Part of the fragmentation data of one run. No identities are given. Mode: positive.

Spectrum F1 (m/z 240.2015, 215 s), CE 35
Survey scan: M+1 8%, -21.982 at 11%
108.0193 / 100.0; 232.8802 / 97.3; 58.8975 / 94.4; 66.0677 / 92.7; 159.9707 / 86.2; 58.9354 / 83.7

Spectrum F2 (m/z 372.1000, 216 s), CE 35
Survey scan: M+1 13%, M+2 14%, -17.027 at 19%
73.0472 / 100.0; 91.0578 / 83.7; 356.0716 / 68.6; 286.0108 / 60.8; 285.0109 / 34.7; 269.9792 / 20.0; 268.9792 / 17.6; 74.0468 / 14.0; 92.0570 / 11.4; 74.0505 / 9.5; 92.0608 / 9.3; 355.0716 / 8.3; 300.0627 / 5.4; 75.0263 / 3.4

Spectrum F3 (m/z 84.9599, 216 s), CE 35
61.4228 / 100.0; 65.3696 / 88.9; 74.9845 / 85.1; 61.2658 / 77.4

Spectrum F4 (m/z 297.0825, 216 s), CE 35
267.0001 / 100.0; 283.0315 / 98.1; 73.0472 / 83.0; 281.0524 / 65.6; 91.0575 / 30.3; 225.0435 / 24.0; 265.0213 / 20.1; 119.9902 / 10.2; 282.9645 / 9.2; 71.0972 / 9.0; 92.9509 / 8.9; 195.0718 / 8.7; 132.1620 / 8.5; 70.0806 / 7.9

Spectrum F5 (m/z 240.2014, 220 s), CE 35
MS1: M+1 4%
150.0002 / 100.0; 149.9834 / 93.3; 150.0081 / 91.5; 149.9747 / 70.6; 198.9400 / 63.9; 149.9661 / 63.0; 99.0085 / 57.7; 124.8956 / 54.0; 50.9125 / 51.3

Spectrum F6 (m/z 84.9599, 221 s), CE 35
59.5008 / 100.0; 61.7849 / 82.4; 73.9831 / 77.5; 56.9649 / 77.1; 56.0132 / 76.5; 78.1636 / 73.6; 50.7430 / 72.7; 59.7173 / 71.5; 82.1660 / 70.8; 53.5594 / 69.3

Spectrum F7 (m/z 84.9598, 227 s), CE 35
56.9650 / 100.0; 73.9787 / 100.0; 69.9699 / 98.2; 52.9224 / 94.2

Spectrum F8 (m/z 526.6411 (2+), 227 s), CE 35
97.0289 / 100.0; 463.2057 / 31.5; 191.1035 / 26.2; 128.0712 / 17.2; 320.1463 / 16.7; 405.0089 / 11.5; 648.2733 / 11.1; 173.0925 / 9.6; 138.0552 / 8.5; 274.9722 / 6.7; 464.2091 / 5.2; 307.0341 / 4.2; 174.0767 / 3.7; 257.1137 / 3.5

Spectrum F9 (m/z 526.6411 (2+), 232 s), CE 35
97.0289 / 100.0; 463.2048 / 33.5; 191.1032 / 25.7; 320.1466 / 19.1; 405.0109 / 17.5; 648.2767 / 17.2; 128.0711 / 14.6; 138.0553 / 11.6; 173.0926 / 10.6; 257.1143 / 7.3; 173.5287 / 7.2; 173.5538 / 7.1; 173.5631 / 6.2; 464.2090 / 5.9

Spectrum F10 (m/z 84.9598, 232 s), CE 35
67.0646 / 100.0; 78.8896 / 97.4; 58.0170 / 91.3; 60.8877 / 89.5; 52.0159 / 89.2; 73.9309 / 89.1; 67.9881 / 87.5; 61.0110 / 87.3; 63.9271 / 86.7; 73.0375 / 86.6; 63.9953 / 84.8; 63.0729 / 75.8; 60.0059 / 73.9

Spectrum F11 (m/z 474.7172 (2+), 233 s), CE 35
106.0503 / 100.0; 173.5471 / 75.7; 102.0555 / 69.3; 65.1311 / 54.4; 72.0810 / 54.4; 552.6830 / 52.3; 81.8033 / 51.4; 68.2110 / 51.3; 130.0504 / 50.5; 282.0706 / 47.4; 171.1504 / 46.9; 422.1998 / 46.5; 81.6949 / 45.4; 137.0465 / 44.8

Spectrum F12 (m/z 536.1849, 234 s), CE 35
137.0465 / 100.0; 136.0623 / 12.1; 268.1049 / 11.3; 269.0890 / 3.3

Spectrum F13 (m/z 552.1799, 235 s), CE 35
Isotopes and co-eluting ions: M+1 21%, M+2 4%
152.0573 / 100.0; 284.1001 / 11.2

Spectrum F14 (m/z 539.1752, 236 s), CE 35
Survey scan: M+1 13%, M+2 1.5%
137.0464 / 100.0; 138.0495 / 29.5; 138.0433 / 7.5; 139.0513 / 3.0

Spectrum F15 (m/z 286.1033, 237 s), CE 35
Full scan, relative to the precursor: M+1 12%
152.0572 / 100.0; 153.0606 / 37.4; 154.0630 / 16.3; 153.0541 / 11.1; 135.0305 / 6.6; 153.0416 / 5.3

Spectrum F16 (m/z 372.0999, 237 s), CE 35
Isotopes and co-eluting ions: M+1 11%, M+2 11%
73.0472 / 100.0; 91.0578 / 82.4; 286.0108 / 56.3; 356.0719 / 47.0; 285.0106 / 34.5; 269.9787 / 17.1; 74.0468 / 15.4; 268.9794 / 14.8; 92.0571 / 13.0; 74.0504 / 9.9; 92.0610 / 7.6; 355.0710 / 7.3; 300.0625 / 7.1; 152.0570 / 4.9

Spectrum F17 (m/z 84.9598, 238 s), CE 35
72.4415 / 100.0; 63.7330 / 98.7; 61.9263 / 96.8; 73.2646 / 95.0

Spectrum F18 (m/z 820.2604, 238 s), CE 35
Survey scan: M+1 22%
152.0572 / 100.0; 284.0999 / 34.3; 149.9986 / 9.3; 58.9250 / 7.9; 104.0459 / 7.9; 76.0964 / 7.9; 161.0423 / 7.3; 60.0304 / 7.3; 73.0451 / 7.2; 150.0085 / 6.5

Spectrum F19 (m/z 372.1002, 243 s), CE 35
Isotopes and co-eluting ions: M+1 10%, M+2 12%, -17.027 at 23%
73.0472 / 100.0; 91.0578 / 72.7; 286.0107 / 53.7; 356.0717 / 44.1; 285.0106 / 34.1; 269.9795 / 21.1; 74.0468 / 15.6; 92.0572 / 13.1; 268.9798 / 12.2; 74.0504 / 8.0; 92.0609 / 7.2; 300.0630 / 6.5; 355.0711 / 6.2; 61.0107 / 4.3

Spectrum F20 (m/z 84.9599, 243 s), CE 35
73.6531 / 100.0; 52.6410 / 97.9; 82.9170 / 97.7; 56.9516 / 93.5; 73.3380 / 90.4; 56.6648 / 88.5

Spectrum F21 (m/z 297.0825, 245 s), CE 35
283.0311 / 100.0; 73.0473 / 78.8; 267.0005 / 78.1; 281.0521 / 57.0; 91.0577 / 40.8; 225.0438 / 23.4; 265.0212 / 18.0; 81.0377 / 12.9; 79.9616 / 12.8

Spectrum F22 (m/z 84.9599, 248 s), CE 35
55.5830 / 100.0; 71.4962 / 95.0; 68.4958 / 91.4; 67.5322 / 84.0; 61.4006 / 83.5; 50.1991 / 78.1

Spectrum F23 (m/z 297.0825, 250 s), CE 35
266.9995 / 100.0; 73.0472 / 97.7; 283.0320 / 92.7; 281.0523 / 76.2; 91.0577 / 35.7; 225.0440 / 27.8; 149.9849 / 23.4; 150.0028 / 20.5; 100.0759 / 18.8; 149.9944 / 18.5; 149.9683 / 17.7; 293.0959 / 16.7; 150.0107 / 14.9; 53.9564 / 13.5

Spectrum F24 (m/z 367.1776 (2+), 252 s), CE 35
517.2744 / 100.0; 144.0660 / 81.5; 189.0876 / 42.3; 126.0552 / 33.0; 74.0603 / 31.1; 460.2526 / 24.5; 518.2797 / 22.1; 358.1736 / 19.4; 217.0829 / 17.6; 88.0395 / 16.8; 398.8067 / 16.6; 427.3985 / 16.5; 272.9694 / 16.3; 72.0810 / 15.9

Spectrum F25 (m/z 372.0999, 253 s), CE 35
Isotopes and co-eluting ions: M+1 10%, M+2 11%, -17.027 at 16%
73.0472 / 100.0; 91.0578 / 87.9; 356.0718 / 77.3; 286.0108 / 61.6; 285.0108 / 40.1; 269.9790 / 15.6; 74.0468 / 14.8; 92.0572 / 14.6; 268.9797 / 12.3; 74.0505 / 11.3; 355.0715 / 10.3; 92.0610 / 6.5; 300.0640 / 5.5; 72.0812 / 5.2

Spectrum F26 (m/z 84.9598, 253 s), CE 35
64.5398 / 100.0; 54.4773 / 92.0; 82.3708 / 88.4; 70.6880 / 86.3; 51.1921 / 84.0; 79.7660 / 83.8

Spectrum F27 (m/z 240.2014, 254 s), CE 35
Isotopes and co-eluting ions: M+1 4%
240.2020 / 100.0; 71.9926 / 62.4; 74.9005 / 61.0; 141.0081 / 56.4; 79.1080 / 52.9

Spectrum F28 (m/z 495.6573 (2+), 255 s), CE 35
136.0623 / 100.0; 428.0381 / 35.6; 483.3131 / 25.6; 72.0811 / 24.2; 563.2791 / 20.8; 495.6591 / 20.4; 508.0054 / 19.9; 412.2396 / 10.6; 257.1801 / 7.9; 484.3163 / 7.6; 410.0283 / 5.9; 186.1063 / 5.9; 283.1594 / 5.8; 564.2847 / 5.1

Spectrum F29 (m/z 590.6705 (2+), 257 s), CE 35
138.0554 / 100.0; 173.0926 / 70.8; 388.6713 / 65.1; 97.0288 / 44.6; 302.1368 / 37.5; 307.0658 / 28.4; 175.0235 / 27.2; 186.0765 / 23.3; 394.6292 / 15.2; 397.4129 / 14.3; 110.8573 / 14.1; 800.3663 / 14.0; 310.2555 / 13.8; 719.2569 / 13.5

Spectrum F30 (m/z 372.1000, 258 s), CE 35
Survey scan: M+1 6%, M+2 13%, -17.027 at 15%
73.0472 / 100.0; 91.0579 / 83.8; 356.0714 / 68.0; 286.0110 / 67.1; 285.0110 / 41.4; 269.9799 / 21.2; 268.9790 / 13.8; 92.0572 / 13.4; 74.0468 / 13.3; 61.0107 / 8.1; 92.0610 / 7.8; 355.0710 / 7.6; 300.0630 / 6.9; 74.0504 / 5.0

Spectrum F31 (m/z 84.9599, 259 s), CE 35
58.9589 / 100.0; 56.9650 / 77.0; 71.4580 / 63.4; 62.4784 / 62.1

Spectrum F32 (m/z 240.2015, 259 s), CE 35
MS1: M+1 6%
179.9556 / 100.0; 219.9699 / 98.8; 81.1110 / 90.5; 81.0703 / 87.0; 120.0811 / 84.4; 89.0134 / 80.4

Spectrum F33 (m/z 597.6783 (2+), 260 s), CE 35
138.0556 / 100.0; 395.6785 / 57.9; 173.0927 / 56.9; 97.0289 / 50.7; 605.2803 / 41.6; 302.1358 / 26.3; 516.2321 / 26.1; 168.0662 / 23.7; 186.0768 / 21.8; 144.0661 / 19.2; 128.0712 / 17.2; 396.1800 / 15.3; 239.1036 / 15.1; 126.0555 / 13.4

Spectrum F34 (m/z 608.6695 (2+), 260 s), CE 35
426.9930 / 100.0; 173.0927 / 33.5; 200.9332 / 25.7; 302.1357 / 18.2; 347.0261 / 15.2; 329.0159 / 12.5; 605.2807 / 12.5; 516.2322 / 12.0; 249.0490 / 11.5; 128.0711 / 11.2; 138.0554 / 10.6; 296.9547 / 9.1; 97.0289 / 8.0; 427.9967 / 7.4

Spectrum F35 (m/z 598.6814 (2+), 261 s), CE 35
138.0555 / 100.0; 173.0927 / 51.6; 97.0289 / 48.3; 396.1794 / 25.5; 302.1356 / 20.5; 168.0661 / 20.0; 396.6819 / 19.8; 605.2806 / 17.7; 144.0661 / 17.6; 395.6785 / 17.2; 139.0589 / 16.8; 186.0766 / 16.5; 606.2836 / 16.5; 516.2338 / 16.3

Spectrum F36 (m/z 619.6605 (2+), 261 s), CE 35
426.9933 / 100.0; 200.9330 / 25.9; 448.9754 / 24.2; 812.3315 / 23.2; 347.0266 / 19.3; 329.0149 / 12.0; 249.0489 / 11.0; 296.9544 / 9.5; 173.0925 / 9.1; 173.5350 / 8.2; 97.0288 / 8.0; 627.2579 / 7.3; 427.9974 / 7.3; 149.9958 / 4.9

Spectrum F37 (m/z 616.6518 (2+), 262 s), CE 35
320.0730 / 100.0; 414.6519 / 69.2; 138.0552 / 32.2; 173.5360 / 30.8; 415.1545 / 27.4; 379.1318 / 12.8; 186.0758 / 11.4; 168.0659 / 10.8; 87.1968 / 10.6; 643.2228 / 10.0; 392.6453 / 9.7; 126.0548 / 8.9; 724.1640 / 8.7; 240.3037 / 8.7

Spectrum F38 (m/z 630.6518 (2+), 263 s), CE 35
448.9755 / 100.0; 173.5466 / 37.5; 224.0787 / 31.1; 181.5823 / 18.7; 868.8860 / 18.6; 71.0298 / 18.5; 799.5828 / 17.9; 1171.0214 / 17.7; 543.5208 / 17.2; 59.9611 / 17.0; 137.3728 / 16.7; 847.8845 / 16.6; 538.7158 / 16.4; 182.4024 / 16.3

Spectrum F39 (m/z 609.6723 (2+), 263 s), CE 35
426.9926 / 100.0; 138.0552 / 54.5; 173.0924 / 45.0; 97.0287 / 38.4; 200.9333 / 29.6; 427.9959 / 20.1; 128.0709 / 19.4; 302.1352 / 16.4; 329.0149 / 15.0; 249.0494 / 13.5; 126.0549 / 13.4; 698.7540 / 12.3; 387.3673 / 12.2; 330.0186 / 12.1

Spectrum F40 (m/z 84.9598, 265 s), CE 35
68.2971 / 100.0; 67.0201 / 97.0; 62.2558 / 94.8; 60.3276 / 92.8; 63.4647 / 88.4; 65.1139 / 80.7

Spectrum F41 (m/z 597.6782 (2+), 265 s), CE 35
138.0555 / 100.0; 173.0927 / 55.5; 395.6784 / 50.0; 97.0289 / 47.2; 605.2803 / 36.2; 516.2318 / 26.4; 302.1357 / 24.6; 168.0662 / 24.4; 186.0768 / 23.9; 144.0660 / 22.9; 128.0712 / 16.7; 396.1801 / 14.5; 126.0555 / 13.1; 239.1034 / 12.0

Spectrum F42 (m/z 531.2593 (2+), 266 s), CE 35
86.0969 / 100.0; 531.2618 / 76.1; 185.1655 / 57.3; 129.1028 / 39.2; 106.0503 / 39.0; 213.1604 / 38.4; 102.0554 / 36.9; 478.7393 / 32.0; 84.0810 / 26.5; 217.0826 / 26.2; 84.0447 / 25.5; 199.0715 / 15.0; 72.0811 / 14.9; 522.2556 / 13.6

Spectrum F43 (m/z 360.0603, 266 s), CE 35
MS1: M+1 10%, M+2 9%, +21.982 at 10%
332.0665 / 100.0; 260.0457 / 56.6; 200.0227 / 38.6; 350.0785 / 38.3; 138.0555 / 31.6; 50.9009 / 28.3; 312.7936 / 26.8; 140.8590 / 26.3; 185.7836 / 25.4

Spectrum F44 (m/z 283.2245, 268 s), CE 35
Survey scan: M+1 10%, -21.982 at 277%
283.2257 / 100.0; 69.0701 / 11.6; 57.0701 / 10.4; 120.0812 / 9.9; 150.0105 / 6.2; 221.1838 / 6.1; 60.9014 / 6.0; 71.8786 / 5.6; 146.1691 / 5.3; 54.9206 / 5.1; 156.9296 / 5.1; 87.9307 / 5.0

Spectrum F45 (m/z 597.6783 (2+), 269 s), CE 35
138.0555 / 100.0; 395.6784 / 56.7; 173.0927 / 53.8; 97.0289 / 49.2; 605.2809 / 39.3; 168.0662 / 27.0; 302.1361 / 25.5; 144.0659 / 22.3; 516.2304 / 22.2; 186.0768 / 21.7; 396.1804 / 20.8; 128.0712 / 19.4; 239.1037 / 15.4; 126.0554 / 15.1

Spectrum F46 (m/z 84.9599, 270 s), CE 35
63.0590 / 100.0; 72.0779 / 95.4; 71.0679 / 91.3

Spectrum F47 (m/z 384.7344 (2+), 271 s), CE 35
384.7357 / 100.0; 116.0711 / 78.8; 70.0655 / 78.7; 86.0969 / 58.3; 328.1935 / 40.3; 84.0812 / 38.5; 129.1028 / 31.1; 328.6956 / 11.5; 653.4033 / 10.7; 540.3155 / 10.1; 655.3796 / 10.1; 558.3268 / 9.7; 226.1559 / 9.2; 443.2629 / 6.2

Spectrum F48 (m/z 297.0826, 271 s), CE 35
283.0313 / 100.0; 73.0472 / 88.1; 281.0519 / 86.2; 266.9999 / 72.9; 91.0577 / 44.0; 225.0440 / 28.4; 279.8413 / 19.3; 268.9795 / 19.1; 67.0546 / 18.7

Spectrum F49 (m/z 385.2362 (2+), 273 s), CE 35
70.0655 / 100.0; 116.0711 / 92.7; 86.0968 / 77.4; 328.1932 / 47.9; 385.2372 / 47.9; 84.0812 / 45.0; 129.1027 / 41.5; 328.6952 / 17.2; 540.3168 / 13.5; 558.3272 / 13.4; 226.1557 / 12.5; 655.3799 / 12.0; 653.4000 / 11.3; 136.0623 / 8.8

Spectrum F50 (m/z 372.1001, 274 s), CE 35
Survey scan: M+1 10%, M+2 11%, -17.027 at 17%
73.0472 / 100.0; 91.0578 / 87.7; 356.0717 / 68.0; 286.0109 / 64.0; 285.0106 / 42.6; 269.9792 / 19.2; 92.0572 / 17.3; 268.9798 / 14.0; 74.0506 / 13.4; 74.0467 / 11.0; 92.0609 / 7.8; 355.0729 / 7.7; 267.0006 / 4.7; 267.9989 / 4.5

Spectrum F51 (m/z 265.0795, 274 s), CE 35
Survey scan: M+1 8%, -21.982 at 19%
265.0807 / 100.0; 149.0325 / 64.7; 80.0852 / 40.0; 86.9904 / 40.0; 58.9101 / 39.2; 226.2196 / 36.2; 58.9724 / 35.3; 73.0597 / 35.1

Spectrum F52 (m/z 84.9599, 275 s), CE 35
67.0999 / 100.0; 63.8227 / 92.6; 57.1181 / 87.3

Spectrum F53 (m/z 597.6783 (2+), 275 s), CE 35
138.0555 / 100.0; 173.0926 / 55.9; 395.6782 / 53.1; 97.0290 / 46.7; 605.2813 / 33.3; 186.0767 / 27.4; 302.1353 / 26.8; 144.0660 / 21.0; 168.0664 / 21.0; 516.2325 / 20.4; 239.1032 / 16.7; 462.2217 / 15.1; 128.0709 / 14.8; 126.0552 / 14.1

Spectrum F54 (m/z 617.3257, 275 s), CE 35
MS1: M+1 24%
617.3282 / 100.0; 225.1716 / 28.4; 112.0872 / 14.7; 546.2900 / 13.6; 600.2983 / 11.2; 168.8456 / 9.6; 70.0654 / 9.5; 489.4984 / 8.8; 56.9360 / 8.7; 414.6525 / 8.7; 523.7162 / 8.4

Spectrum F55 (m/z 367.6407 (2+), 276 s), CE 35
216.1139 / 100.0; 84.0448 / 49.8; 130.0504 / 28.0; 102.0554 / 27.5; 148.0610 / 22.1; 345.1566 / 21.0; 214.0716 / 15.3; 168.0659 / 14.0; 474.2010 / 12.7; 217.1174 / 11.9; 458.1800 / 11.8; 108.5604 / 11.3; 114.0302 / 9.0; 165.0715 / 8.9

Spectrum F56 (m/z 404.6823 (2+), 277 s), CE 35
138.0555 / 100.0; 173.0927 / 54.0; 128.0712 / 39.6; 357.0687 / 36.4; 356.0717 / 29.5; 73.0473 / 26.6; 126.0556 / 25.7; 144.0660 / 21.4; 302.1357 / 20.4; 516.2324 / 19.7; 168.0659 / 17.0; 286.0105 / 16.1; 91.0576 / 15.9; 84.0447 / 14.2

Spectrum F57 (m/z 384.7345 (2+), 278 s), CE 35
384.7353 / 100.0; 70.0655 / 87.3; 116.0712 / 77.6; 86.0969 / 65.0; 328.1938 / 52.7; 84.0810 / 33.5; 129.1026 / 32.1; 653.3995 / 13.2; 328.6939 / 12.8; 136.0621 / 12.1; 655.3802 / 12.1; 244.1342 / 9.3; 173.1379 / 9.1; 188.1355 / 9.1

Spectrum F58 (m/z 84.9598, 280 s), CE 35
69.6045 / 100.0; 81.1224 / 87.8; 51.0968 / 85.7

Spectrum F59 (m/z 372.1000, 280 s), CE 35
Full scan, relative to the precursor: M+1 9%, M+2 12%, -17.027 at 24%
73.0472 / 100.0; 91.0579 / 88.2; 356.0718 / 69.8; 286.0111 / 64.2; 285.0107 / 35.8; 269.9787 / 15.8; 268.9793 / 15.2; 74.0466 / 13.2; 92.0572 / 12.7; 74.0504 / 11.3; 355.0720 / 8.9; 92.0608 / 6.6; 300.0640 / 5.9; 93.0369 / 3.8

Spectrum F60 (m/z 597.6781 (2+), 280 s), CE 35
138.0555 / 100.0; 395.6774 / 51.4; 173.0925 / 48.8; 97.0288 / 48.4; 605.2761 / 35.7; 168.0659 / 25.0; 186.0766 / 23.6; 144.0661 / 23.0; 396.1785 / 21.2; 516.2323 / 20.3; 173.5343 / 20.1; 128.0710 / 18.4; 302.1359 / 17.5; 239.1030 / 15.8

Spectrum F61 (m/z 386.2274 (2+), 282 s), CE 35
72.0812 / 100.0; 171.1497 / 37.1; 573.3129 / 34.5; 70.0654 / 17.6; 110.0717 / 13.0; 116.0712 / 10.6; 574.3171 / 10.0; 199.1448 / 9.2; 52.2386 / 7.6; 129.1025 / 7.0; 551.3522 / 6.8; 419.3773 / 6.7; 719.6906 / 6.6; 611.5518 / 6.6

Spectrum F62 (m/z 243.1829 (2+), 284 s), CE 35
102.0918 / 100.0; 193.1392 / 79.5; 243.1839 / 43.1; 202.1081 / 39.7; 123.1174 / 34.6; 81.0703 / 32.9; 145.0501 / 23.2; 84.0811 / 20.0; 345.2401 / 19.5; 85.0650 / 16.1; 193.6409 / 16.0; 62.0603 / 14.2; 57.0701 / 12.6; 302.1974 / 12.2

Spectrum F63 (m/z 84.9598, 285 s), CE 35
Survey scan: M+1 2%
76.3220 / 100.0; 82.1964 / 95.3; 50.7666 / 84.3; 54.3237 / 84.0; 53.6258 / 82.0; 53.2465 / 82.0; 58.9389 / 81.0

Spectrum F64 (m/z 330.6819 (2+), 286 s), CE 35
70.0655 / 100.0; 129.1029 / 54.2; 273.1694 / 40.5; 84.0811 / 38.5; 72.0811 / 32.7; 120.0659 / 29.5; 74.0603 / 27.2; 88.0396 / 26.4; 185.0927 / 22.7; 86.0966 / 19.6; 292.1588 / 16.8; 333.6453 / 12.5; 116.9134 / 11.9; 57.9999 / 11.9

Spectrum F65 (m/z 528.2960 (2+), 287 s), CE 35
86.0967 / 100.0; 528.2977 / 93.0; 185.1652 / 81.6; 72.0810 / 59.1; 422.2206 / 53.9; 614.3333 / 37.1; 843.4357 / 33.3; 151.9241 / 32.4; 244.1312 / 27.4; 153.5576 / 27.4; 101.7452 / 25.9; 351.0575 / 25.6; 409.1382 / 25.4; 95.6476 / 25.2

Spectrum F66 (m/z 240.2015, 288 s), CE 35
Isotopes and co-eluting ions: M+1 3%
84.0811 / 100.0; 136.0763 / 65.2; 129.1026 / 50.3; 91.0547 / 48.7; 119.0493 / 40.6; 107.0491 / 31.9; 50.0493 / 27.0; 107.9154 / 26.2

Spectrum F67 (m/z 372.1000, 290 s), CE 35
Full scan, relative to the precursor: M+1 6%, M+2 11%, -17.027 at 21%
73.0472 / 100.0; 91.0578 / 96.5; 356.0719 / 78.5; 286.0110 / 63.6; 285.0112 / 42.4; 269.9791 / 26.5; 268.9791 / 19.5; 74.0466 / 15.6; 92.0572 / 13.7; 92.0610 / 11.4; 74.0504 / 10.5; 355.0716 / 10.0; 300.0630 / 9.3; 61.0107 / 6.5

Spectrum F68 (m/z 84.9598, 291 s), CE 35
73.7052 / 100.0; 57.4419 / 91.3; 51.1687 / 90.7; 56.6064 / 83.0; 57.2027 / 78.4

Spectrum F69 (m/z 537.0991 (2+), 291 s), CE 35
136.0623 / 100.0; 508.0047 / 50.1; 437.1549 / 35.4; 566.1972 / 31.3; 428.0385 / 21.9; 177.0333 / 21.7; 464.1267 / 9.8; 293.1010 / 9.0; 149.9978 / 8.9; 797.8965 / 8.6; 130.0504 / 8.2; 527.6063 / 8.0; 399.2220 / 7.7; 341.8221 / 7.6

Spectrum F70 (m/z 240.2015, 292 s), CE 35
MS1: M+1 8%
240.2026 / 100.0; 229.8955 / 90.1; 106.4755 / 86.1; 74.4824 / 81.5; 52.2491 / 79.7; 78.4657 / 78.1; 62.1041 / 76.6; 58.9842 / 76.4; 50.7303 / 75.6; 213.6161 / 74.9; 78.7395 / 74.5; 50.6194 / 67.9

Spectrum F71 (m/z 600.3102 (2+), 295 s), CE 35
72.0812 / 100.0; 171.1498 / 79.7; 600.3123 / 79.5; 199.1447 / 41.7; 603.2895 / 19.7; 501.2436 / 17.8; 591.8011 / 16.3; 133.0611 / 11.5; 190.0828 / 11.5; 173.0562 / 9.2; 270.1824 / 7.4; 87.0556 / 6.9; 173.5349 / 6.8; 186.0879 / 6.5

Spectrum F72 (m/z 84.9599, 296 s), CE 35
64.7504 / 100.0; 53.7319 / 94.0; 65.1776 / 90.1; 75.1823 / 89.1; 50.2853 / 81.2

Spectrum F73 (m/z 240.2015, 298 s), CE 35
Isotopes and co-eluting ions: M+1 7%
240.2029 / 100.0; 151.9758 / 82.7; 104.1266 / 76.1; 55.0414 / 73.1; 94.9047 / 70.8

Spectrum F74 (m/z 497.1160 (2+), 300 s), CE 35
136.0624 / 100.0; 428.0382 / 53.4; 437.1538 / 24.8; 348.0720 / 20.8; 566.1970 / 18.1; 293.0996 / 11.4; 177.0332 / 11.2; 261.1278 / 9.6; 173.5471 / 9.3; 159.0587 / 6.9; 176.4146 / 6.6; 202.4287 / 6.4; 834.9332 / 6.4; 259.1126 / 6.3

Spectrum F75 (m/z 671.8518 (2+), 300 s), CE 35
185.1653 / 100.0; 671.8546 / 85.6; 86.0967 / 64.6; 619.3328 / 58.1; 565.7769 / 48.4; 72.0811 / 45.7; 230.1144 / 38.8; 74.0604 / 36.7; 173.5469 / 35.5; 619.8351 / 33.7; 149.9967 / 31.3; 129.1024 / 30.1; 119.0820 / 29.1; 617.1968 / 26.4

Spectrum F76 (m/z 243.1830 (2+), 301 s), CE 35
102.0918 / 100.0; 243.1838 / 35.1; 302.1972 / 30.5; 123.1174 / 28.9; 81.0703 / 16.7; 62.0604 / 12.6; 84.0812 / 8.3; 424.3072 / 5.2; 128.1075 / 4.5; 303.2009 / 4.4; 103.0951 / 3.6; 95.0859 / 3.0

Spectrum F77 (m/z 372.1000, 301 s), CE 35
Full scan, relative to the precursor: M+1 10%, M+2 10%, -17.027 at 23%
73.0472 / 100.0; 91.0578 / 96.9; 356.0717 / 81.1; 286.0107 / 71.7; 285.0109 / 39.5; 269.9795 / 21.8; 92.0572 / 16.0; 74.0466 / 15.8; 355.0705 / 12.3; 268.9794 / 12.1; 74.0503 / 11.8; 92.0609 / 7.9; 149.0452 / 7.3; 354.1422 / 5.5

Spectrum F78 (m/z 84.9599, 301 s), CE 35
54.4243 / 100.0; 57.7144 / 93.4; 59.1299 / 92.0; 59.3137 / 91.3; 65.7221 / 90.9; 79.4541 / 83.3

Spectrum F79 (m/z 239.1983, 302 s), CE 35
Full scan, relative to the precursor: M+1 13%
239.1991 / 100.0; 73.0472 / 14.3; 120.0812 / 12.6; 65.0512 / 10.6; 91.0577 / 10.4; 219.0495 / 10.3; 137.1329 / 9.8

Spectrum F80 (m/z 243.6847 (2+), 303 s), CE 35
102.0918 / 100.0; 302.1973 / 28.3; 123.1174 / 25.3; 81.0703 / 20.2; 62.0604 / 13.1; 243.6855 / 11.1; 84.0813 / 10.4; 424.3055 / 5.1; 303.2007 / 5.0; 103.0950 / 5.0; 128.1074 / 3.7; 95.0858 / 3.2

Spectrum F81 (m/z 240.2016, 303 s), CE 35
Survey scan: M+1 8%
240.2020 / 100.0; 176.9228 / 52.8; 90.8723 / 46.8; 184.7884 / 43.9

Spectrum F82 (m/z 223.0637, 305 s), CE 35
209.0122 / 100.0; 149.0242 / 31.4; 73.0472 / 21.1; 223.0646 / 20.4

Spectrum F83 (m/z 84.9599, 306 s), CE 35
56.9651 / 100.0; 55.9148 / 81.1; 65.0899 / 77.9; 69.9928 / 75.4

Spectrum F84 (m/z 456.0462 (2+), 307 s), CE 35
136.0624 / 100.0; 159.0590 / 22.3; 114.0376 / 21.3; 278.0643 / 16.3; 404.0903 / 15.6; 484.0575 / 12.0; 380.1330 / 11.6; 451.9972 / 10.7; 284.4945 / 9.5; 634.0312 / 8.7; 239.1987 / 8.3; 410.0266 / 8.2; 531.9644 / 7.7; 699.4624 / 7.4

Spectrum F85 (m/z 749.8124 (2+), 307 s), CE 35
191.1031 / 100.0; 463.2041 / 69.0; 320.1465 / 48.4; 128.0710 / 42.3; 648.2754 / 40.8; 138.0554 / 23.0; 173.0926 / 20.7; 715.7181 / 18.7; 301.3318 / 17.9; 301.1406 / 17.8; 85.0402 / 15.7; 54.0114 / 15.7; 102.0457 / 15.5; 111.2284 / 15.4

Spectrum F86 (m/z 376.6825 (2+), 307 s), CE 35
510.6492 / 100.0; 560.1199 / 97.7; 69.4253 / 96.1; 120.0811 / 93.6; 661.7147 / 92.2; 166.0977 / 88.4; 51.8733 / 84.0; 110.1321 / 83.1; 128.5689 / 82.9; 164.8862 / 71.3

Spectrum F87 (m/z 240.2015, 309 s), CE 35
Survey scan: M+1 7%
144.0763 / 100.0; 158.2020 / 86.6; 77.0708 / 79.4; 158.0526 / 77.6; 84.9025 / 72.0; 179.0616 / 70.8; 95.9514 / 68.7; 72.0451 / 68.0; 52.0732 / 61.6; 194.0287 / 60.9

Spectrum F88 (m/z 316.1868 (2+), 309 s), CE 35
70.0655 / 100.0; 86.0968 / 82.1; 203.1029 / 66.0; 150.0014 / 27.7; 149.9941 / 27.6; 78.4044 / 25.3; 149.9848 / 24.3; 149.9689 / 23.9; 320.7584 / 19.6; 166.7537 / 19.3; 276.4892 / 18.7; 83.4648 / 18.3; 158.2816 / 17.6; 104.5261 / 17.3

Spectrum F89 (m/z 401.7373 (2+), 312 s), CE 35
70.0655 / 100.0; 351.2154 / 74.1; 72.0811 / 41.3; 401.7393 / 32.0; 74.0603 / 31.1; 351.7168 / 28.0; 169.1341 / 26.6; 171.1135 / 25.9; 604.3701 / 24.3; 505.2982 / 24.0; 129.1026 / 20.3; 130.0869 / 19.3; 147.1134 / 18.7; 605.3690 / 14.2

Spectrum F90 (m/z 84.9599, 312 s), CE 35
56.9650 / 100.0; 54.8176 / 97.2; 61.5642 / 89.4; 53.2469 / 88.2; 53.4470 / 87.2

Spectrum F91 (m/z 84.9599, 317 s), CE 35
73.5291 / 100.0; 56.6605 / 83.0

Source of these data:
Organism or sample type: Vibrio cholerae
Mass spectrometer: Thermo Fusion Orbitrap
This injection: strain: N16961 background; method: rp pos; material: bacterial cells; factor: mutanat; sample source: Bacterial origin
Title: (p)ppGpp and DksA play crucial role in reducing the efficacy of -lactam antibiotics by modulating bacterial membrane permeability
